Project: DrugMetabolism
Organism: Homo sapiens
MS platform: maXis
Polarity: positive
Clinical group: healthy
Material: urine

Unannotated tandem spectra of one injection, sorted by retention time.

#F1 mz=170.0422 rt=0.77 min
94.023 52
95.006 539
119.020 48
124.035 999
125.033 27
129.011 32
148.969 40
152.029 440
168.019 32
170.042 672

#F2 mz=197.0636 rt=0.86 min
91.047 55
124.998 98
133.951 62
136.923 235
138.060 55
141.036 101
169.063 131
190.940 88
190.957 140
197.064 999

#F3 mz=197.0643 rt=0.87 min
98.977 42
136.930 24
140.999 39
154.956 65
169.069 147
170.973 22
177.954 38
182.044 42
197.065 999

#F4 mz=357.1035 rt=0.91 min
142.941 76
160.913 76
163.074 155
181.069 999
182.074 109
210.863 57
223.077 136
247.078 144
274.906 68
327.171 101
339.098 177
344.952 95
355.276 139
357.103 275

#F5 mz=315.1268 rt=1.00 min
84.073 45
105.027 128
106.033 80
149.056 999
150.061 130
203.967 43
225.021 51
235.038 45
252.908 41
257.868 53
270.919 51
292.945 39
313.159 31

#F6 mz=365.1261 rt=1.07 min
170.994 676
244.104 764
275.002 706
299.893 999
303.121 617
342.981 647
349.073 529

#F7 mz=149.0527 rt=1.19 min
105.028 102
130.999 73
149.056 999

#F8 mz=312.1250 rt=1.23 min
105.028 66
113.022 71
149.058 403
180.085 999
181.089 326
215.971 59
230.944 66
268.950 51
288.876 56

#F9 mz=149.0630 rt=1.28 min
89.053 666
96.991 633
111.019 832
132.013 999

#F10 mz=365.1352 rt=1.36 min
80.928 52
197.068 100
198.999 87
235.135 90
243.091 58
268.000 74
278.020 74
281.017 97
299.033 64
317.038 116
365.136 999

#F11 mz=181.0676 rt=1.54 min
90.942 18
124.046 108
135.049 148
136.928 12
139.962 46
142.058 34
158.041 15
159.898 13
159.969 27
175.982 12
181.067 999

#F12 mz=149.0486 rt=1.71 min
105.026 754
132.000 999
133.975 672
135.027 510

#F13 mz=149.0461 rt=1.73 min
105.027 999
132.001 298

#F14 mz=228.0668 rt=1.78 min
116.068 54
118.913 35
145.928 59
150.052 40
165.094 90
168.058 40
180.060 35
181.940 42
186.951 42
193.081 42
197.040 47
198.078 122
204.975 61
228.068 999

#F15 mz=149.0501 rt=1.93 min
105.029 999
130.020 469
130.982 696
132.000 787

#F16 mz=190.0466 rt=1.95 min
144.039 94
145.039 39
147.062 45
162.053 369
162.993 39
164.071 32
167.974 57
172.036 30
182.034 45
190.047 999

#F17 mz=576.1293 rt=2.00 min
174.019 85
180.063 147
192.029 138
218.010 173
236.022 132
254.029 164
354.069 70
371.092 93
397.071 318
398.069 111
399.071 52
415.084 999
416.083 225
419.066 52

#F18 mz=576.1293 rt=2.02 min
180.060 99
192.031 117
210.039 50
236.024 78
254.032 121
327.103 98
345.109 120
371.090 60
397.020 42
397.069 457
398.074 93
415.081 999
416.085 218
417.081 83

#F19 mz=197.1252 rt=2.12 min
143.971 103
152.013 77
154.929 77
169.131 233
174.972 80
179.066 57
181.029 75
190.984 66
192.956 89
197.125 999

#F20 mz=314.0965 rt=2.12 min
108.040 53
130.046 49
140.012 67
149.057 999
166.032 114
182.031 63
208.043 288
213.004 71
216.120 63
232.936 49
253.067 72
254.042 74
271.074 71
314.096 62

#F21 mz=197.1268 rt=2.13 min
98.053 50
98.980 60
109.023 73
136.976 68
141.135 44
145.043 63
154.070 78
165.028 50
172.951 115
179.027 112
197.127 999

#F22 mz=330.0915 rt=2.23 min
149.056 986
150.060 73
196.005 64
224.117 73
239.084 73
251.136 64
263.073 121
267.078 73
272.111 80
297.139 80
298.105 67
298.134 92
312.873 83
330.089 999

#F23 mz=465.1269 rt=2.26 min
183.076 39
266.114 44
298.081 45
298.120 665
299.123 230
299.202 41
303.059 48
312.140 42
313.141 683
314.145 102
344.105 293
346.101 90
424.059 51
465.126 999

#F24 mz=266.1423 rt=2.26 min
85.021 369
107.045 262
123.046 136
130.044 257
151.048 141
152.027 204
199.027 121
207.065 645
213.969 141
223.185 155
248.086 179
249.097 179
262.973 136
266.142 999

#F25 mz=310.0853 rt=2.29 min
88.032 36
130.047 196
131.047 41
148.059 35
163.005 61
166.015 52
181.041 999
182.041 106
258.862 31
262.984 43
281.003 61
299.012 45
304.019 32
310.086 221

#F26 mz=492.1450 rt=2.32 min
182.062 237
302.125 87
304.874 81
314.081 121
316.106 918
317.095 100
337.106 103
351.071 100
354.919 128
357.012 112
359.982 93
378.004 156
469.079 103
492.139 999

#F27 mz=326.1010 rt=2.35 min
84.038 95
107.991 77
130.046 251
142.026 90
146.065 85
209.991 110
210.016 184
270.126 133
296.100 92
298.119 999
299.127 215
303.997 87
313.138 248
314.143 172

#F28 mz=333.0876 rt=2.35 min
116.997 66
145.058 88
149.055 999
150.058 119
155.087 99
156.061 68
198.055 68
243.049 90
264.027 64
283.125 70
285.111 117
327.122 167
328.126 66
331.214 154

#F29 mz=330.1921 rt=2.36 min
123.076 295
149.019 101
149.056 428
151.070 205
151.099 270
154.075 183
194.863 96
198.055 478
224.157 96
263.901 98
282.120 110
283.129 138
328.103 98
330.194 999

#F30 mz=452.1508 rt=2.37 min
149.078 54
152.087 95
165.097 31
255.132 30
257.149 26
285.142 294
286.145 50
298.144 33
299.163 69
300.165 606
301.171 84
331.131 151
332.127 23
452.150 999

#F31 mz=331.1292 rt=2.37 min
85.022 60
129.100 53
149.056 455
151.070 56
154.082 104
165.068 53
173.126 49
180.047 79
198.057 232
253.098 62
283.117 56
300.170 67
314.095 82
331.129 999

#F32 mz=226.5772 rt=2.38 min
120.008 144
120.075 190
122.024 235
123.029 128
149.073 87
150.086 280
151.094 120
152.091 127
166.066 999
168.037 93
180.043 90
181.036 218
182.044 700
183.044 111

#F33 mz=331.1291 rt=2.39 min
105.028 49
149.056 999
166.026 57
180.032 85
221.004 73
230.128 61
232.053 55
296.042 53
300.166 67
302.053 53
314.099 238
315.099 89
329.086 55
331.128 260

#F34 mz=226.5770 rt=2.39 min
88.042 144
104.998 159
120.006 196
120.073 166
121.014 115
122.023 185
150.088 204
151.083 289
152.084 307
154.033 155
166.064 999
181.036 470
182.041 696
184.966 122

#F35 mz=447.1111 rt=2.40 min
119.950 84
132.980 81
207.094 89
239.034 76
271.076 999
271.120 86
272.087 108
308.089 73
308.991 65
360.981 57
382.973 73
385.001 57
431.098 70
447.110 502

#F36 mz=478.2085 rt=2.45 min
167.092 88
170.066 69
173.148 78
213.089 999
214.093 197
275.901 81
283.076 60
313.140 85
315.117 88
360.176 128
389.118 94
418.496 97
427.971 69
436.991 63

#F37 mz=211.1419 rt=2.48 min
83.023 122
90.088 84
109.059 105
117.082 52
123.062 79
129.987 84
166.126 52
167.043 52
182.045 52
184.146 61
195.117 70
201.083 79
205.999 64
211.142 999

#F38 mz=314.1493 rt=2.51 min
105.027 9
149.056 167
150.059 10
151.061 10
280.106 14
281.115 22
284.098 13
296.136 8
297.107 8
298.122 28
299.126 41
300.126 9
312.144 11
314.149 999

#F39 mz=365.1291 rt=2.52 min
86.090 456
133.095 368
137.123 526
141.016 351
149.066 438
168.011 351
181.011 403
181.065 999
241.995 421
254.864 491
272.024 561
296.045 578
302.984 473
363.104 473

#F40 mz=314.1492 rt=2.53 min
135.051 56
149.055 564
150.076 39
152.069 49
180.998 29
182.060 167
187.073 32
194.995 29
213.034 39
266.094 30
299.126 49
300.126 44
312.134 40
314.148 999

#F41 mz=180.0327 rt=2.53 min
98.972 23
107.068 104
135.063 67
136.069 38
138.063 26
139.065 20
141.966 26
150.050 100
152.063 25
163.061 113
165.012 101
166.012 33
168.064 171
180.032 999

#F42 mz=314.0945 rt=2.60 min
95.079 43
114.013 40
149.055 999
161.007 41
169.046 43
210.928 38
217.074 41
232.036 40
236.055 43
252.093 51
284.138 54
285.113 48
312.142 110
314.092 71

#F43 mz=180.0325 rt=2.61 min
137.016 29
156.971 46
165.011 127
168.063 47
168.922 37
180.032 999

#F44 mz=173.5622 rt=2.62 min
120.077 42
121.082 70
122.014 41
124.070 54
136.070 185
150.055 52
152.067 999
153.069 69
165.008 285
166.085 57
167.006 76
167.091 765
168.065 61
168.093 84

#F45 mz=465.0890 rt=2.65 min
135.117 90
162.939 120
267.098 202
282.089 197
286.196 142
286.223 122
289.067 87
295.095 511
296.104 112
313.108 359
326.058 199
344.074 364
462.249 105
465.091 999

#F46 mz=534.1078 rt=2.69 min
215.041 65
279.040 70
294.054 75
311.066 128
312.068 143
324.156 65
340.067 833
341.068 214
342.075 108
343.070 310
358.077 410
360.078 159
504.015 81
534.109 999

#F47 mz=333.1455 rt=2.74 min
122.090 47
137.076 50
149.056 330
150.061 49
150.088 123
182.057 218
223.040 42
255.157 40
272.151 95
283.119 40
291.021 47
331.130 999
331.192 40
333.146 571

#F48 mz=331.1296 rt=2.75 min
149.056 154
150.064 22
152.086 24
187.929 27
244.970 19
247.085 20
253.081 22
272.144 26
281.049 28
288.101 27
298.155 31
299.082 20
315.119 28
331.130 999

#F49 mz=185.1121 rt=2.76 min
84.956 171
110.952 84
116.964 62
128.946 78
131.077 74
142.959 65
144.988 112
145.104 84
145.929 56
159.075 102
163.111 140
174.050 74
181.919 50
185.111 999

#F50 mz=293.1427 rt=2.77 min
113.126 75
135.114 62
169.046 75
192.973 49
197.080 195
233.083 42
244.958 57
258.746 68
276.121 57
293.145 999

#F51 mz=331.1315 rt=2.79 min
145.090 27
149.055 164
149.902 28
150.088 35
233.026 47
269.082 30
272.072 30
283.125 41
285.106 31
287.096 35
290.896 28
316.100 39
329.216 31
331.131 999

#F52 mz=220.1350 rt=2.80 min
97.093 102
118.911 73
125.092 437
142.070 57
143.104 233
144.102 83
163.072 73
177.149 102
196.069 89
203.065 51
203.108 999
204.104 83
205.032 93
220.132 271

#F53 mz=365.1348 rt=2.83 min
139.058 86
149.066 323
150.088 156
151.090 209
152.086 184
168.094 302
184.099 95
214.054 393
215.052 160
216.046 79
239.143 86
299.010 84
304.118 81
365.134 999

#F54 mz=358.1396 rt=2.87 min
152.086 167
165.095 91
227.096 68
257.149 157
283.125 76
284.134 94
285.142 205
288.958 89
299.159 175
300.165 697
301.164 134
307.157 71
318.958 99
358.144 999

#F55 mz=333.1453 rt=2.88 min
120.078 38
149.055 46
150.089 89
151.093 33
152.087 176
166.029 24
168.098 33
182.061 343
183.066 40
184.060 18
300.165 101
301.170 24
331.132 40
333.145 999

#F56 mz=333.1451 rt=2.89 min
120.076 35
136.073 12
149.056 39
150.088 110
151.094 40
152.086 117
153.087 15
168.098 32
182.060 256
183.062 37
299.160 15
300.168 66
331.130 79
333.145 999

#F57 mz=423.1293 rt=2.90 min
190.055 53
201.085 69
205.086 131
214.054 163
229.082 225
229.123 51
230.097 83
247.096 999
248.101 186
282.070 51
287.010 55
369.760 51
421.134 55
423.131 601

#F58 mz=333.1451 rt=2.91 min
105.029 28
136.068 43
149.055 320
150.087 139
151.094 60
152.087 173
168.099 39
182.060 284
183.064 48
300.118 31
300.164 105
331.130 442
331.222 46
333.145 999

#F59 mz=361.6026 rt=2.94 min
152.085 305
163.076 126
285.111 151
285.143 462
299.152 179
300.163 999
312.101 134
326.112 414
327.122 487
332.137 164
359.046 166
359.097 212
360.059 358
360.087 323

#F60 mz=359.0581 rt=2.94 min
137.068 65
152.091 66
164.076 90
268.111 79
273.055 94
274.028 68
274.048 87
285.138 129
297.056 119
300.166 92
315.070 82
326.112 77
327.121 166
359.060 999
